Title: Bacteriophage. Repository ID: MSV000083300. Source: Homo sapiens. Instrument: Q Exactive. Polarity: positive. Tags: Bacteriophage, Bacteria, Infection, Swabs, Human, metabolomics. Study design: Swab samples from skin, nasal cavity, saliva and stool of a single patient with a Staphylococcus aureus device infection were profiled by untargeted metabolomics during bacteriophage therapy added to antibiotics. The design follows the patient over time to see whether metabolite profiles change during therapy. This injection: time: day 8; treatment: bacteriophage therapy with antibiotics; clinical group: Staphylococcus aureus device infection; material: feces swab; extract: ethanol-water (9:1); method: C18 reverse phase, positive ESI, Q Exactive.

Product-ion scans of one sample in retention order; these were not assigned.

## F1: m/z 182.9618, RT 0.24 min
116.988 8
134.999 78
144.983 7
153.009 54
162.994 100
172.978 13

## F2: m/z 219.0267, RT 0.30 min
101.008 6
115.024 7
117.040 6
119.019 16
129.003 48
131.019 10
133.035 15
143.019 24
147.014 100
147.050 9
155.019 8
159.014 34
159.050 7
161.030 19
173.030 15
173.066 13
177.024 24
189.061 9
190.989 7
191.076 73
196.046 7
201.061 6

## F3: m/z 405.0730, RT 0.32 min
225.008 5
237.009 17
243.020 32
249.008 5
255.020 100
267.020 54
273.030 10
285.031 32
297.032 13
303.042 12
315.042 7
327.041 5
345.054 4

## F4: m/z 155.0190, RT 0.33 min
100.024 8
101.008 10
113.008 14
119.019 37
131.019 100
132.019 9
133.035 8
137.029 5
145.035 5
147.050 5
149.030 15
155.019 27

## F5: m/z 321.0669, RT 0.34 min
155.019 7
173.030 8
201.024 61
213.024 22
219.035 100
231.035 23
249.046 11
321.068 9

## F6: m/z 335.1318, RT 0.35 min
171.051 5
173.029 2
185.029 2
186.994 2
189.061 3
197.029 3
214.988 2
215.040 14
227.040 5
229.005 14
233.050 4
241.004 20
243.085 4
245.049 4
247.016 4
259.016 5
271.015 5
275.010 2
289.027 5
307.036 3
317.021 2
335.131 100

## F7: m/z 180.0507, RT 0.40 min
100.024 4
113.044 4
121.065 7
129.040 7
131.055 100
147.051 5
149.066 99
154.071 38
157.035 21
162.092 9
172.082 33
174.986 4
175.045 83
180.051 5

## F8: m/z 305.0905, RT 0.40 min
56.965 5
112.991 5
114.091 4
131.001 6
133.017 7
149.012 6
151.029 5
163.028 15
185.030 8
186.076 8
189.044 37
191.023 5
191.077 17
203.040 15
205.039 6
207.054 100
215.041 6
225.065 5
227.103 8
287.096 6
287.126 8
305.090 67

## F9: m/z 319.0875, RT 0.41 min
173.030 4
173.066 12
175.045 8
185.066 4
199.045 64
211.045 21
217.056 100
229.056 25
247.067 11

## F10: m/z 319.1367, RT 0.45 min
173.066 2
175.045 1
199.045 15
211.045 4
217.056 21
229.056 5
235.066 1
247.067 2
301.125 2
319.137 100

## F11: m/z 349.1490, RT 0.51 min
79.929 5
105.097 5
109.076 14
137.130 5
175.089 5
182.093 6
191.059 7
209.069 7
233.069 8
251.080 7
277.720 5
303.145 31
331.140 31
349.147 100

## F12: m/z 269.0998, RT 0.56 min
70.065 5
81.034 3
114.092 4
121.065 3
121.100 3
140.071 4
152.007 3
167.070 5
179.154 7
191.035 4
191.785 3
199.106 3
199.180 3
237.073 4
237.124 4
251.089 3
251.139 6
269.099 100

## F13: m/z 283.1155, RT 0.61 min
56.965 2
81.070 2
87.045 3
109.126 2
121.029 4
128.108 4
172.079 2
177.068 2
195.113 5
201.043 4
218.165 2
225.075 4
265.106 4
265.156 3
275.139 2
283.116 100

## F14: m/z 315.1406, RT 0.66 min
54.967 4
72.945 4
92.959 5
114.066 12
123.044 5
147.928 5
189.044 7
219.054 7
223.241 5
268.846 5
297.100 7
297.129 10
315.141 100

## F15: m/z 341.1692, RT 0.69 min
70.066 16
84.109 15
89.079 13
211.105 100
217.074 15
323.156 18

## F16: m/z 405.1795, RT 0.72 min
199.064 33
217.075 65
227.059 15
235.086 7
245.070 100
263.081 14
341.164 7
359.174 8

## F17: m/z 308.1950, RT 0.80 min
81.956 6
84.927 7
138.052 10
217.047 7
249.158 55
308.194 100

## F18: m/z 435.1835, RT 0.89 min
57.021 1
131.065 1
161.980 2
287.110 11
361.147 14
426.160 2
435.184 100

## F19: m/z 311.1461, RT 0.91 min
181.083 100
211.105 69

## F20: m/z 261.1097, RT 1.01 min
62.982 10
81.034 12
98.975 12
116.986 13
137.917 6
149.023 6
197.049 14
215.058 49
233.071 20
243.054 35
261.109 100

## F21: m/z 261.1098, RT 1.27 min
70.065 6
81.034 6
81.902 5
98.976 7
115.137 5
116.986 8
197.048 7
203.061 5
215.060 8
261.108 100

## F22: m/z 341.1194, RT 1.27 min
76.994 3
105.860 3
186.128 4
239.087 4
243.066 3
261.841 3
301.125 4
323.149 5
341.119 100

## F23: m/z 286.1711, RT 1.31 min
57.917 5
128.107 8
153.807 6
181.031 6
240.063 9
268.160 12
286.171 100

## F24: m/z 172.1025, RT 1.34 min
56.965 16
69.083 7
70.941 7
89.940 14
107.951 9
112.048 9
122.019 7
125.961 16
126.091 46
130.966 22
136.969 7
140.042 19
144.063 11
148.977 100
150.014 8
172.103 87

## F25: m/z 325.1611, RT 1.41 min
70.963 3
84.081 5
221.857 4
253.258 4
307.152 10
325.163 100

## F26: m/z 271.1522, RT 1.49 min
50.984 4
59.988 5
80.026 5
84.960 98
102.970 20
120.981 7
156.011 5
163.057 5
187.095 6
197.081 7
224.078 5
271.152 100

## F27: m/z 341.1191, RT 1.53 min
95.915 3
251.127 5
323.147 4
341.119 100

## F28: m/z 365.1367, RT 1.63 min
79.027 6
79.976 7
102.101 6
136.087 6
140.106 7
205.019 7
347.168 42
365.135 100

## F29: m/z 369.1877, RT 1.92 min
117.846 5
213.805 5
255.283 6
369.190 100

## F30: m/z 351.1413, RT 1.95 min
66.897 4
132.981 6
150.860 5
199.781 6
271.089 6
293.135 7
351.141 100

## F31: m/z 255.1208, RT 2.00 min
63.922 5
70.066 5
84.081 5
85.103 4
125.035 4
141.055 5
149.097 5
165.049 5
167.071 6
191.106 4
237.112 13
237.161 5
255.120 100

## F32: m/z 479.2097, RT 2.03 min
69.010 6
104.107 6
153.055 7
185.081 22
209.080 8
479.210 100

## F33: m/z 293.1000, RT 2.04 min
123.044 13
139.039 19
141.045 8
143.094 9
219.066 6
250.271 7
270.075 6
275.010 6
293.100 100

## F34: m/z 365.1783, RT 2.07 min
207.053 5
251.080 6
277.095 5
347.168 100
365.174 58

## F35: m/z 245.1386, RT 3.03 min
71.049 23
81.070 35
93.070 45
95.085 24
105.034 100
107.086 22
119.086 23
121.101 95
125.096 33
135.117 28
139.112 72
143.086 23
145.101 31
149.060 35
157.102 32
159.117 83
163.028 28
163.112 56
185.133 30
197.012 29
199.188 31
227.128 36

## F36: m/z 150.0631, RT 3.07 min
105.033 21
106.037 74
150.063 100

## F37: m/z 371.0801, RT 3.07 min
56.965 4
105.034 6
150.984 6
179.002 17
197.012 100
212.985 6
215.023 40
239.000 9
265.016 13
267.054 45
283.027 21
285.065 14
371.080 40

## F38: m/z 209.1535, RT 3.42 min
67.055 27
69.070 36
71.049 71
79.054 52
81.070 71
93.070 83
95.086 95
107.049 34
107.086 96
119.086 29
121.101 48
123.081 29
123.117 29
125.060 37
133.101 39
135.117 86
139.112 71
145.101 61
151.112 77
163.112 83
191.143 37
209.151 100

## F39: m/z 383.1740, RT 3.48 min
71.050 4
99.044 8
107.085 4
123.042 18
203.096 18
221.106 6
229.075 45
247.085 100
265.097 5
365.193 5
383.169 20

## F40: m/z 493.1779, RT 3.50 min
69.070 21
110.976 9
128.986 15
146.997 18
201.080 28
203.095 27
210.958 54
219.090 27
221.106 28
228.969 100
246.980 8
257.106 9
283.085 16
301.096 75
319.107 9
321.069 12
327.185 19
339.079 35
383.068 15
411.206 21
429.220 8
493.177 79

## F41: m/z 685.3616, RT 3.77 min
179.001 10
197.012 87
215.023 35
237.044 7
277.075 7
295.086 51
313.096 15
336.123 5
393.210 7
411.221 25
429.230 22
447.107 5
447.169 100
447.239 13
465.180 16
465.253 21
515.198 8
624.905 4
644.062 5
685.362 14

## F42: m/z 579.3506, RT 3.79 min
56.043 6
57.002 5
154.886 7
189.232 8
203.109 8
287.775 7
339.749 7
379.207 8
399.289 8
463.266 24
521.305 11
579.351 100

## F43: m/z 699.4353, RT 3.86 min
229.075 12
247.086 6
269.106 7
333.174 5
351.184 10
369.195 100
387.206 20

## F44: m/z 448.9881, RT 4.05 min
137.058 9
171.044 21
191.105 7
193.120 14
233.060 14
235.075 85
246.067 7
246.925 8
247.075 8
248.083 52
249.089 6
261.055 10
263.070 95
275.071 13
276.078 100
277.086 14
304.930 6
307.060 55
307.151 5
322.084 52
402.982 4
448.990 9

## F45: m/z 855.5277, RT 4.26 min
411.219 10
429.232 14
447.244 77
465.253 100
483.260 5

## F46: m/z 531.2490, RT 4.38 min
85.029 10
189.043 6
201.043 29
207.054 17
219.054 100
237.065 15
275.116 6
285.100 6
303.112 68
321.122 32
429.179 7
457.174 18

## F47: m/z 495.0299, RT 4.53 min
131.049 7
221.060 7
234.068 11
246.925 20
249.055 9
262.063 17
263.070 5
304.931 100
307.060 5
308.068 15
477.019 15

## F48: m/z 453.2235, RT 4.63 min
79.054 35
149.036 5
149.060 5
161.036 100
217.099 14
273.162 6

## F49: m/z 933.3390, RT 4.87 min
105.033 8
149.060 45
179.001 6
197.012 45
215.022 23
223.028 9
267.054 36
285.065 9
327.053 21
345.064 7
347.010 6
371.080 43
389.089 9
451.037 60
469.047 33
619.225 100

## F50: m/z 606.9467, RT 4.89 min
131.049 54
154.086 5
171.080 8
173.096 10
217.923 4
219.081 6
221.060 15
247.076 44
249.055 69
293.081 5
372.822 100
372.973 4
373.980 15
374.952 4
375.959 25
416.848 30
419.986 5
588.937 5

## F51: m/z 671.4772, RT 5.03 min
337.204 8
355.216 90
357.149 7
373.226 100
374.230 6
391.237 10
396.242 8
671.484 12

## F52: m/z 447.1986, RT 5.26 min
85.029 5
95.086 6
147.117 4
153.091 5
365.147 5
383.159 6
401.167 59
419.178 100
437.189 14

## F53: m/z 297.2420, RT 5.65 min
57.070 34
67.055 36
69.070 16
71.086 29
81.070 58
83.086 13
93.070 12
95.086 50
99.080 18
107.086 12
109.101 38
121.101 15
123.117 21
127.112 14
135.117 17
147.117 14
169.122 61
169.159 15
183.138 100
251.237 20
279.232 46
297.240 81

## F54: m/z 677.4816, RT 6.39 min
55.018 5
57.071 5
89.060 11
95.086 8
105.034 13
109.102 7
163.076 11
184.073 13
399.290 7
462.284 8
593.501 8
677.481 100

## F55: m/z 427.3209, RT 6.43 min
57.070 10
69.070 10
81.070 11
83.086 9
95.086 20
105.070 8
107.085 14
109.101 13
121.101 11
123.117 10
159.117 8
165.091 20
175.112 8
187.112 9
243.175 17
311.236 11
325.251 8
339.268 21
340.276 42
381.315 100
409.298 14
409.346 15

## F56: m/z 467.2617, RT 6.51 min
57.070 15
59.995 5
67.054 5
69.070 10
71.086 8
81.070 7
85.101 5
89.060 10
95.085 10
97.102 7
109.102 15
138.092 8
254.261 6
259.716 5
467.261 100

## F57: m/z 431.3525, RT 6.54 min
57.070 33
69.070 36
71.086 29
81.070 100
83.086 24
85.101 20
93.070 26
95.086 58
107.086 26
109.101 30
121.101 42
133.101 24
135.117 52
145.101 21
149.133 19
163.149 33
177.164 22
275.273 46
367.338 23
385.348 31
413.343 36
431.357 80

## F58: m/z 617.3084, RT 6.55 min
62.051 6
162.895 9
167.068 27
179.068 41
195.064 11
259.034 36
269.136 71
315.097 65
331.094 17
351.141 14
389.173 14
617.306 100

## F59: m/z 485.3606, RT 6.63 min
67.055 4
81.070 11
95.086 7
109.101 6
123.117 7
137.133 11
335.842 5
485.361 100

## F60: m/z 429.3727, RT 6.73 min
57.070 24
69.070 30
71.086 35
81.070 43
83.086 20
85.101 20
93.070 16
95.086 44
107.085 32
109.101 35
121.101 25
123.117 22
133.101 20
135.117 24
145.102 22
147.117 19
159.117 19
175.111 22
253.195 16
393.351 50
411.364 92
429.378 100

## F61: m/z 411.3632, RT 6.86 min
57.070 17
67.055 9
69.070 18
71.086 15
81.070 35
83.086 31
95.086 23
97.101 11
107.085 11
109.101 14
119.086 9
121.101 12
133.101 9
135.117 19
137.097 10
145.101 12
157.101 10
159.117 10
161.133 22
187.147 9
393.352 21
411.367 100

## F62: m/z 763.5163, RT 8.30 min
59.061 30
60.045 12
101.071 100

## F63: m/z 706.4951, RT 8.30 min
57.070 15
327.076 11
383.141 27
439.204 54
495.266 100
551.329 47
607.392 36
663.451 15

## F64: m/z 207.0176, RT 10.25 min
115.964 100
116.972 5
133.975 40
156.991 6
165.991 8
184.002 16

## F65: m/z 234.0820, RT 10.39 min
84.960 36
135.940 5
151.156 5
174.176 5
182.106 7
193.931 6
210.950 52
228.960 31
234.082 100

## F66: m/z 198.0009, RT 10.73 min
70.482 5
80.529 5
174.985 100
198.001 52
